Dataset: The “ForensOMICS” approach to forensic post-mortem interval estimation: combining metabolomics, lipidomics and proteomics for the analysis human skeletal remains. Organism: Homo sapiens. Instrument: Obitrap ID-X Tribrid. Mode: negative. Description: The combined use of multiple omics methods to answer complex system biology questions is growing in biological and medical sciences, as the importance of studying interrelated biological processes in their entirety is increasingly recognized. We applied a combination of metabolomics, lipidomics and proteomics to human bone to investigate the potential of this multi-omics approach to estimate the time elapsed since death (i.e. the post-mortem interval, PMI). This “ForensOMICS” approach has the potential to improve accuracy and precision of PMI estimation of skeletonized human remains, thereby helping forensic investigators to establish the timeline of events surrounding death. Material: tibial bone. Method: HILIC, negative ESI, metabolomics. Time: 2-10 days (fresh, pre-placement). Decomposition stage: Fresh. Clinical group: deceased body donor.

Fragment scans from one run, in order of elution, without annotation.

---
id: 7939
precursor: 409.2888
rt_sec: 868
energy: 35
mz_array: [122.3891,147.2968,147.3057,147.3163,147.3259,147.3345,157.3295,173.4012,173.4104,223.3576]
intensity_array: [27,41,82,100,44,32,27,76,100,26]

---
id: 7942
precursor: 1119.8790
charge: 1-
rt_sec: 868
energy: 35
mz_array: [270.0752,272.0052,341.2657,424.6890,559.0760,560.0396,570.1345,917.4081,941.6747,941.7803]
intensity_array: [4,4,4,5,4,4,4,4,7,100]

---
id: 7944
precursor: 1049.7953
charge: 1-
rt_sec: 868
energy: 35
mz_array: [104.9707,104.9751,106.9370,125.8657,175.0988,176.0459,242.7262,409.8704,460.3020,982.1025]
intensity_array: [59,66,65,61,88,83,98,87,100,98]

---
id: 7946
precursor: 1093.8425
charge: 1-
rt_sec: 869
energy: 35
mz_array: [114.0658,156.9977,201.1131,280.3474,292.8576,412.5022,492.8626,696.1631,775.0661,972.2506]
intensity_array: [56,74,73,77,81,80,81,80,82,100]

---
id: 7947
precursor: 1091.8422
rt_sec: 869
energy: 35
mz_array: [117.0054,130.0265,151.1960,157.9610,176.7818,193.0481,362.9333,712.3279,1087.1400]
intensity_array: [64,69,69,79,76,87,99,99,100]

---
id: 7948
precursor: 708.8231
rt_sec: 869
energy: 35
mz_array: [126.0824,164.9269,174.9560,254.9544,420.0683]
intensity_array: [58,100,64,47,54]

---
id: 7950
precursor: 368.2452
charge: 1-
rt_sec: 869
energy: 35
mz_array: [64.0320,104.8491,219.0386,224.0755,255.3174,264.8091,296.0962,324.0924]
intensity_array: [36,30,37,81,40,33,100,77]

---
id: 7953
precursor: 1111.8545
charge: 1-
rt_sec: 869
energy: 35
mz_array: [137.1033,184.8026,210.8696,236.0872,245.0103,485.8176,607.4016,941.7807,943.7807,1034.1648]
intensity_array: [27,30,29,28,29,37,33,56,100,36]

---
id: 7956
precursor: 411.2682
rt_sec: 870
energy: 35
mz_array: [78.1012,78.9184,99.0225,105.0152,118.0371,198.1495,281.2261]
intensity_array: [40,100,49,47,56,46,45]

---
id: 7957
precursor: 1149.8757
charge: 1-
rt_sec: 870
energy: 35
mz_array: [211.8308,254.2669,268.2385,425.4338,446.2226,801.9518,871.9889,894.5502,945.0917,1014.8221]
intensity_array: [10,11,11,13,12,12,12,12,14,100]

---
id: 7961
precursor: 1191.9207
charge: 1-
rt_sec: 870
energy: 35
mz_array: [162.0186,428.2100,442.9349,467.0982,515.1887,615.6191,636.1075,1013.8188,1055.8647,1105.7540]
intensity_array: [14,16,16,15,15,18,16,100,98,17]

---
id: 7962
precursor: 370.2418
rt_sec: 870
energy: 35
mz_array: [69.0599,112.9849,191.8998,192.9301,218.9436,314.8270]
intensity_array: [32,100,38,38,42,42]

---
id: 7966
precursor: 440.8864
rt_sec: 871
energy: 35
mz_array: [74.8998,78.8764,89.8854,105.9748,146.9606,174.9552,248.3069,304.9120,402.2313]
intensity_array: [11,12,11,14,25,100,12,71,11]

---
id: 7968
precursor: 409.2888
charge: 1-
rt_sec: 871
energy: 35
mz_array: [66.0107,87.0432,113.0756,132.0166,161.8266,255.7986,369.3012,380.2226]
intensity_array: [77,89,84,98,94,99,95,100]

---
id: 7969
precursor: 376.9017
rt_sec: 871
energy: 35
mz_array: [63.9644,85.0830,104.9532,161.1606,172.9399,211.0419,223.9655,349.3754]
intensity_array: [18,17,100,17,22,16,20,19]

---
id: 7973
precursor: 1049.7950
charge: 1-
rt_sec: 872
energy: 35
mz_array: [188.0275,246.0373,266.2720,285.8222,501.7467,568.8209,573.6100,590.6138,612.4985,776.3777]
intensity_array: [83,70,73,73,94,83,97,100,84,77]

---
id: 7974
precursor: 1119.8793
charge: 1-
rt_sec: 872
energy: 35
mz_array: [143.1778,176.0633,349.9026,492.8439,602.5434,687.4857,820.9015,941.7800,983.8433,1055.8622]
intensity_array: [3,3,5,5,5,5,5,100,5,11]

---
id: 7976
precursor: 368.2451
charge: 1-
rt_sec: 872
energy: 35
mz_array: [81.0613,121.0759,268.0655,296.0965,324.0912]
intensity_array: [37,37,53,45,100]

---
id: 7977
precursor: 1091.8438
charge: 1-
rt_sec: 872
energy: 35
mz_array: [104.9833,116.1275,133.9161,226.0371,260.3180,283.3030,319.2301,324.1721,533.8368,553.1201]
intensity_array: [72,53,58,85,100,78,81,87,80,80]

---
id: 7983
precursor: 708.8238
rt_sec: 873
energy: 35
mz_array: [164.9274,174.9563,281.9394,282.1223,300.9017,332.8632,368.8887,510.7989,682.3282,702.9789]
intensity_array: [41,100,40,37,38,36,45,39,41,46]

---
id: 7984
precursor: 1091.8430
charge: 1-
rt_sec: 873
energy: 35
mz_array: [148.1754,178.1727,284.1522,310.9351,314.8451,349.3711,600.6890,698.4269,768.1021]
intensity_array: [64,69,97,83,76,79,80,100,90]

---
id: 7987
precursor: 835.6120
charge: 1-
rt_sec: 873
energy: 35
mz_array: [104.9892,160.0483,175.1497,182.7899,224.9120,232.9263,700.5533,701.5595,733.6375,791.6037]
intensity_array: [22,15,18,15,19,16,22,100,24,37]

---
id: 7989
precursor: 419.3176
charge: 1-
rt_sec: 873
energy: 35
mz_array: [100.9201,111.1163,352.7979,357.2818,392.7463]
intensity_array: [33,33,32,100,39]

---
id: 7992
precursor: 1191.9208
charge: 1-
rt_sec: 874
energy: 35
mz_array: [259.1075,267.3307,582.7769,801.7844,915.5258,997.7905,1013.8203,1055.8652]
intensity_array: [9,10,12,11,12,19,100,98]

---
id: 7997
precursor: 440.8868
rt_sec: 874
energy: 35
mz_array: [76.8968,79.0904,146.9600,174.9552,210.0608,225.2526,277.2901,304.9121,439.1632]
intensity_array: [15,13,40,97,13,14,14,100,16]

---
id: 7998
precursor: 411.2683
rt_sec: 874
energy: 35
mz_array: [78.9183,105.0101,128.9984,139.0064,205.8018,268.0587,316.8338]
intensity_array: [100,49,58,52,45,52,43]

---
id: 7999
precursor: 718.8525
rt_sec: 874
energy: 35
mz_array: [174.9563,243.8813,289.9207,378.9197,419.9364,602.7370]
intensity_array: [100,21,27,36,25,25]

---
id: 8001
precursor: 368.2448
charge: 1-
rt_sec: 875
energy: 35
mz_array: [71.9206,79.8791,80.0211,142.1676,224.0760,238.9344,296.0968,324.0921]
intensity_array: [27,28,30,33,42,37,59,100]

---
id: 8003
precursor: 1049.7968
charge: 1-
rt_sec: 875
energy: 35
mz_array: [144.0333,161.0968,200.9691,264.0866,354.1321,366.3580,511.1623,558.6508,564.8114,681.8607]
intensity_array: [66,62,73,90,80,72,100,81,85,89]

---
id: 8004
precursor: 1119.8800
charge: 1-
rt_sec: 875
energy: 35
mz_array: [111.9193,116.9018,124.8831,129.8314,235.9116,281.8808,332.6673,585.4942,941.7800,1055.8668]
intensity_array: [3,4,4,4,4,5,5,5,100,15]

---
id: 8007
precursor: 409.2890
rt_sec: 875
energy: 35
mz_array: [69.0301,79.0145,85.9572,96.8904,127.9845,175.9595]
intensity_array: [76,76,100,91,84,86]

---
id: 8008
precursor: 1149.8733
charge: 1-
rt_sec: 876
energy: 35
mz_array: [419.9706,494.2374,554.6713,593.6166,713.8821,765.0246,945.1487,997.7852,1013.8174,1043.3694]
intensity_array: [10,11,12,11,10,11,12,20,100,13]

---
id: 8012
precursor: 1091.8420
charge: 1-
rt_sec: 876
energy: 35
mz_array: [114.1444,152.8567,195.0242,237.8193,471.2692,891.6815]
intensity_array: [52,70,75,79,79,100]

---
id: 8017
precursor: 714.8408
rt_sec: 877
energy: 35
mz_array: [88.8713,102.9565,104.9725,194.8579,248.9955,306.9192,583.1119]
intensity_array: [44,69,43,42,43,100,51]

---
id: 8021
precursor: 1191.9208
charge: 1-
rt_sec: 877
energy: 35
mz_array: [273.7100,342.7521,350.0101,431.2876,436.7496,565.0521,745.2199,998.7866,1014.8220,1056.8695]
intensity_array: [10,11,9,12,10,11,12,17,100,89]

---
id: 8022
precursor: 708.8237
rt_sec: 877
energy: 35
mz_array: [85.0016,85.0640,109.9464,164.9273,174.9557,242.9426,260.2623,458.6908,559.3171,570.8203]
intensity_array: [42,43,41,59,100,41,40,40,41,48]

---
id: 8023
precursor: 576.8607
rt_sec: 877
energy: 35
mz_array: [104.9636,134.9400,171.8061,174.9550,304.9121,323.0377,326.1682,474.3571]
intensity_array: [22,21,17,100,97,17,17,19]

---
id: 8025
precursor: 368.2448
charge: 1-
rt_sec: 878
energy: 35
mz_array: [83.9439,133.0717,203.1600,224.0762,248.9012,290.0343,296.0965,321.9984,324.0912]
intensity_array: [30,28,33,60,36,29,55,35,100]

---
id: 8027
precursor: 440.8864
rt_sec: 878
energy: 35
mz_array: [68.0789,100.0012,118.0722,146.9605,174.9551,304.9121,309.2961]
intensity_array: [13,11,12,28,100,90,12]

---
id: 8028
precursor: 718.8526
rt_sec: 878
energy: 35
mz_array: [174.9562,183.2097,242.9441,265.0986,378.9190,601.0963,626.2532]
intensity_array: [100,28,62,26,31,29,31]

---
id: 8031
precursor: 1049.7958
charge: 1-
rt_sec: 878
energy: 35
mz_array: [118.8988,132.9184,152.1960,184.8335,285.1071,290.0459,331.1285,399.1900,892.5161]
intensity_array: [51,60,60,72,76,95,100,86,88]

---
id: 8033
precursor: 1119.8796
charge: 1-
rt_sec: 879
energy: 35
mz_array: [119.0743,125.1455,132.0466,260.0996,394.0712,880.6465,897.6161,941.7791,1055.8716]
intensity_array: [5,4,5,5,6,8,7,100,8]

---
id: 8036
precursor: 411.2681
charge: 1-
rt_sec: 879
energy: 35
mz_array: [78.9184,98.9515,121.9865,146.9695,228.8004,358.0119]
intensity_array: [100,47,45,46,47,54]

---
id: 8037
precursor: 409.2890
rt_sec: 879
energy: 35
mz_array: [124.9801,140.0005,187.9561,251.7823,315.9428,364.0399]
intensity_array: [93,81,100,84,94,91]

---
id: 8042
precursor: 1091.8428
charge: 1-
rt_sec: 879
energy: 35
mz_array: [112.9210,148.8336,159.1572,161.0840,173.0491,221.2668,417.2754,500.5602,771.0529,839.7429]
intensity_array: [60,67,63,73,68,85,95,89,91,100]

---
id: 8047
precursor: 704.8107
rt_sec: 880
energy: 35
mz_array: [104.9416,129.0505,177.8978,237.9225,246.9180,249.2636,256.0283,296.8895,625.9047,700.3873]
intensity_array: [100,57,61,56,60,63,66,68,61,63]

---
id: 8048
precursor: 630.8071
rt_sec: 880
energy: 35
mz_array: [112.1056,164.9263,174.9547,180.0562,202.0618,312.2792]
intensity_array: [31,100,30,29,30,31]

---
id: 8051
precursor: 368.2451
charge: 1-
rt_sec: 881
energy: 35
mz_array: [77.9654,153.1046,158.9513,163.8928,178.8724,224.0759,268.0652,268.2954,296.0965,324.0909]
intensity_array: [38,34,36,37,40,61,41,33,68,100]

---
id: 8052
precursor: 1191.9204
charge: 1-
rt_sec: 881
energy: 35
mz_array: [210.9819,299.1783,337.8124,716.2969,739.4757,782.8031,997.7899,1002.1012,1013.8176,1055.8640]
intensity_array: [10,12,10,11,11,12,25,12,100,64]

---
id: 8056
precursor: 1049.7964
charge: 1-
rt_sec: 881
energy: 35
mz_array: [129.0468,133.9377,306.3581,466.9828,577.0931,626.8317,659.0495,990.0871]
intensity_array: [51,52,72,83,85,100,81,91]

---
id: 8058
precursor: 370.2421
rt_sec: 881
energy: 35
mz_array: [68.9952,112.9851,116.9396,117.9219,118.8583,139.0189,234.1279,239.1690,242.7412,326.0959]
intensity_array: [71,100,40,40,46,41,41,41,40,43]

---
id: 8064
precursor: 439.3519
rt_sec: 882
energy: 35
mz_array: [69.8900,77.0250,130.0126,166.9234,174.9551,355.1707,386.9255]
intensity_array: [25,27,23,100,36,28,22]

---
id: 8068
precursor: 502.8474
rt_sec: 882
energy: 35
mz_array: [69.0389,94.9243,102.9563,167.2035,180.8630,200.1747,216.0753,261.8740,267.0768,298.8859]
intensity_array: [81,85,100,74,74,89,77,90,80,79]

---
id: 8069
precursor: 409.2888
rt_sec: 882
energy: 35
mz_array: [74.0686,88.8849,130.1111,241.9071]
intensity_array: [100,94,97,97]

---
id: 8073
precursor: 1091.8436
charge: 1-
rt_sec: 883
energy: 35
mz_array: [241.0045,241.9932,257.8227,275.7832,359.2509,393.1697,425.8822,553.9303,563.9657,811.8502]
intensity_array: [77,68,70,77,78,71,71,64,100,72]

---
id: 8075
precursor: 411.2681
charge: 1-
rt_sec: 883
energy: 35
mz_array: [78.9183,91.0518,99.9373,110.0691]
intensity_array: [100,27,31,30]

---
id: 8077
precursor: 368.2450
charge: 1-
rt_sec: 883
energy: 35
mz_array: [70.8990,96.0968,199.0447,275.9004,296.0976,324.0918]
intensity_array: [45,44,45,45,89,100]

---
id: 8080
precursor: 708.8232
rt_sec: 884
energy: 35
mz_array: [88.0870,90.0803,127.1153,164.9270,174.9561,232.9143,368.8900,547.3672,555.8961,688.0906]
intensity_array: [45,51,51,100,56,74,93,55,51,55]

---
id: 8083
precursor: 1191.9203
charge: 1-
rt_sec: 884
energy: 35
mz_array: [238.2631,241.9429,507.0680,657.6682,784.2053,1012.2615,1014.8209,1041.3147,1055.8732,1056.8677]
intensity_array: [14,14,14,16,19,16,90,16,20,100]

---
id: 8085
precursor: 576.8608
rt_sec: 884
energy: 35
mz_array: [174.9554,289.2679,304.9124,318.2461,410.0042,460.4351]
intensity_array: [50,14,100,15,13,14]

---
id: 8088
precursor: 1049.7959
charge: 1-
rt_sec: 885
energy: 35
mz_array: [141.8838,165.1082,237.8865,267.7099,371.0419,389.2269,395.9310,419.7258,472.3194,704.9733]
intensity_array: [76,87,83,93,100,85,99,96,94,95]

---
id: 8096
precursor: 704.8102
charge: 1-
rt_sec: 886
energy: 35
mz_array: [353.2089,404.9392,418.8873,491.7784,611.5290,702.0397]
intensity_array: [94,78,80,100,90,86]

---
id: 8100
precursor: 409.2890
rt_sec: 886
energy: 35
mz_array: [209.9388,211.9352,320.2249,346.6901]
intensity_array: [100,97,98,99]

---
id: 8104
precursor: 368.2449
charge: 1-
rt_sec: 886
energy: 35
mz_array: [224.0758,296.0971,322.3199,324.0915]
intensity_array: [38,73,35,100]

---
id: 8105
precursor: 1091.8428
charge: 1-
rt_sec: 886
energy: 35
mz_array: [104.9845,114.0639,148.9589,230.8987,237.7524,273.2604,285.1111,602.1490]
intensity_array: [73,53,57,100,73,85,82,79]

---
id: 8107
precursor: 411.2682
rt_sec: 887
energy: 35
mz_array: [78.9183,104.9626,131.9139,378.4418]
intensity_array: [100,39,27,35]

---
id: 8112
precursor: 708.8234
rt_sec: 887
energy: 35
mz_array: [105.0256,145.0151,164.9268,174.9558,232.9144,277.3037,300.9037,454.8332,498.1100,634.3074]
intensity_array: [49,52,100,88,72,49,51,50,53,59]

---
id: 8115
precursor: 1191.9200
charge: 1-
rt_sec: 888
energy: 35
mz_array: [196.9057,345.8459,369.4034,371.3676,449.3163,562.5762,702.0884,997.7906,1013.8181,1055.8663]
intensity_array: [11,10,11,12,12,12,11,18,95,100]

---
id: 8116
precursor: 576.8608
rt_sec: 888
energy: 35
mz_array: [104.9441,140.0054,174.9551,238.8775,281.2471,304.9124,372.8997,427.7101,510.1246,527.2493]
intensity_array: [19,16,66,15,14,100,20,15,16,18]

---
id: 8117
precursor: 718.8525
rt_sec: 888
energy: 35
mz_array: [160.1137,167.0466,174.9557,242.9428,310.9315,378.9186,550.0461,672.3683]
intensity_array: [38,36,100,61,61,44,43,59]

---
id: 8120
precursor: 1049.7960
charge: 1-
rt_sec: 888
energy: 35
mz_array: [104.9689,134.0087,405.3362,484.6955,486.9762,487.9521,687.9312]
intensity_array: [81,60,93,99,94,96,100]

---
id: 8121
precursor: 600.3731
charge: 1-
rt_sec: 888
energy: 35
mz_array: [126.1400,156.8984,186.9630,251.2952,312.0531,315.8274,394.6616,498.8140,500.7041,554.3675]
intensity_array: [68,58,55,65,60,68,66,79,62,100]

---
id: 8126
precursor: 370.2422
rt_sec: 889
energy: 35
mz_array: [105.0037,112.9849,154.1816,304.8839,355.1911]
intensity_array: [36,100,35,34,34]

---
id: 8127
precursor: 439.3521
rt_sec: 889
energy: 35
mz_array: [65.9257,80.8794,166.9230,181.9545,190.8278,232.1039,356.8226]
intensity_array: [31,36,100,31,30,37,34]

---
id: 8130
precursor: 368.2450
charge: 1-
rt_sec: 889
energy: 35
mz_array: [187.0950,220.7901,296.0969,315.1542,324.0912,364.6882]
intensity_array: [28,26,45,29,100,28]

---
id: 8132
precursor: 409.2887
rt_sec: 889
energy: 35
mz_array: [76.9700,88.9935,105.0097,124.8568,143.9276,181.9071,199.8561,365.0814]
intensity_array: [99,86,100,96,87,81,91,100]

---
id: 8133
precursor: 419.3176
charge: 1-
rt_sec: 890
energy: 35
mz_array: [89.0238,90.7122,137.6469,173.4059,357.2812]
intensity_array: [20,13,12,100,55]

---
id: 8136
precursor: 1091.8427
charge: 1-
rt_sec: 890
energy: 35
mz_array: [104.0233,182.0042,321.7903,714.6797,944.3859,1001.0576]
intensity_array: [46,60,70,100,96,97]

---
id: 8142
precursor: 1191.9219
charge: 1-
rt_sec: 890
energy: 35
mz_array: [275.3296,311.1463,340.6564,490.2299,752.2173,767.1334,919.7189,997.7949,1013.8206,1055.8666]
intensity_array: [10,10,10,11,12,11,11,18,100,86]

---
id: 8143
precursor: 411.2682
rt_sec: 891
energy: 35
mz_array: [78.9182,160.9012,274.9016,333.9068,370.1951]
intensity_array: [100,39,41,40,37]

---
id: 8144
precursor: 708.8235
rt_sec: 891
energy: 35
mz_array: [164.9272,174.9561,203.1493,232.9142,368.8897,554.7220,660.6017]
intensity_array: [94,100,70,76,76,60,67]

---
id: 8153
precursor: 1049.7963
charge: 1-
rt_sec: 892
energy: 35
mz_array: [185.0372,242.7616,304.3234,379.9560,563.4881,570.6959,644.0555,712.6833,800.9349,992.1114]
intensity_array: [55,64,77,76,71,64,69,100,83,81]

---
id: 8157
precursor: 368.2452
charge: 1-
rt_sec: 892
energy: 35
mz_array: [68.9072,224.0761,238.2219,248.2750,296.0974,324.0917,336.8572]
intensity_array: [31,42,25,27,29,100,26]

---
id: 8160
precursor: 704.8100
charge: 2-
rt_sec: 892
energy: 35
mz_array: [147.2960,147.3049,147.3147,147.3240,173.3997,173.4091,304.9134,433.4074,1034.1888,1409.0109]
intensity_array: [25,47,69,28,41,100,30,25,23,25]

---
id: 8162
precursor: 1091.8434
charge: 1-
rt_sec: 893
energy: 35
mz_array: [104.9520,104.9560,109.9366,125.9376,170.8526,261.7130,336.3036,773.4260,834.0164]
intensity_array: [56,55,58,72,77,100,91,99,95]

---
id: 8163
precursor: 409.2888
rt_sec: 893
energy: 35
mz_array: [80.9534,101.9291,120.1116,140.9936,185.1917]
intensity_array: [71,79,70,72,100]

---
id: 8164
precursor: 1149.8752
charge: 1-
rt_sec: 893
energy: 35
mz_array: [113.1201,194.0536,305.8025,562.7554,676.2664,884.2531,943.5958,997.7865,1013.8195]
intensity_array: [7,12,13,12,12,12,12,31,100]

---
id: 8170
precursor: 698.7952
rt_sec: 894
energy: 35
mz_array: [83.1183,102.9673,149.1202,198.0421,205.1516]
intensity_array: [100,95,89,94,93]

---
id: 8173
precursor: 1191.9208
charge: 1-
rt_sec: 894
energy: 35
mz_array: [301.0930,319.0844,593.2573,607.2603,946.4987,997.7903,1013.8190,1055.8645,1079.4425,1100.7858]
intensity_array: [11,11,11,11,12,20,100,93,11,13]

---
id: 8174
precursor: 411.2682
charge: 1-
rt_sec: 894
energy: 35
mz_array: [78.9183,108.0277,206.9144,232.2513,263.8489]
intensity_array: [100,53,53,59,60]

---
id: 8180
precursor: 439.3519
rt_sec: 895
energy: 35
mz_array: [66.9770,75.0884,166.9233,174.9551,179.1834,237.8024,242.7938]
intensity_array: [25,27,100,62,31,30,33]

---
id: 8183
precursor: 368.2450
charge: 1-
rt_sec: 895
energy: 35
mz_array: [224.0763,266.0117,296.0965,324.0921,340.1389]
intensity_array: [68,33,100,100,37]

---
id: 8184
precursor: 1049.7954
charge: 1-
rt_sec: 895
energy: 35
mz_array: [104.9705,114.0504,127.8982,140.1615,162.9707,173.8551,178.0501,207.0755,959.1971,986.4191]
intensity_array: [73,55,58,64,61,71,84,87,100,98]

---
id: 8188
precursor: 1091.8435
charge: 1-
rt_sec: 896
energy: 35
mz_array: [251.9129,390.1855,448.8876,461.2592,546.2632,562.7042,598.5907,958.9412,965.2495,972.1950]
intensity_array: [77,78,81,80,80,83,91,92,100,91]

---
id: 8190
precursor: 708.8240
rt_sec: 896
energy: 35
mz_array: [137.8331,162.8524,164.9275,174.9562,253.9169,283.1878,368.8884,417.0753,660.0920]
intensity_array: [30,29,100,47,30,28,41,28,32]

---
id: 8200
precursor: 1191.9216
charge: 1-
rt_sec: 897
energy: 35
mz_array: [195.8413,606.5825,916.6354,927.5429,976.7831,998.7814,1013.8187,1014.8223,1055.8695,1056.8688]
intensity_array: [10,12,16,12,12,14,13,100,13,80]

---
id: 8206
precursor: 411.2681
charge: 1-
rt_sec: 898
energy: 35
mz_array: [67.0028,67.9827,74.0167,76.8856,78.9183,133.8695,139.0063,160.9577,184.8846,203.2487]
intensity_array: [38,41,37,40,100,44,47,41,39,39]

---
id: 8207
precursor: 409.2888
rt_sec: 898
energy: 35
mz_array: [79.4899,86.7639,105.0067,109.8329,111.6300,163.1586,173.4046,308.6367]
intensity_array: [11,12,12,12,12,10,100,12]

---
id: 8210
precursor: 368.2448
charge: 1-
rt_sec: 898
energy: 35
mz_array: [62.0845,101.0654,111.9903,116.0555,135.8385,199.0444,224.0754,296.0959,324.0914,339.0518]
intensity_array: [32,35,36,34,41,37,47,54,100,37]

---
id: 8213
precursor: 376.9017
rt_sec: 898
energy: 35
mz_array: [98.0271,99.0542,104.9531,127.1128,128.8806,231.2394,267.3020,331.2679]
intensity_array: [22,18,100,19,37,21,21,29]
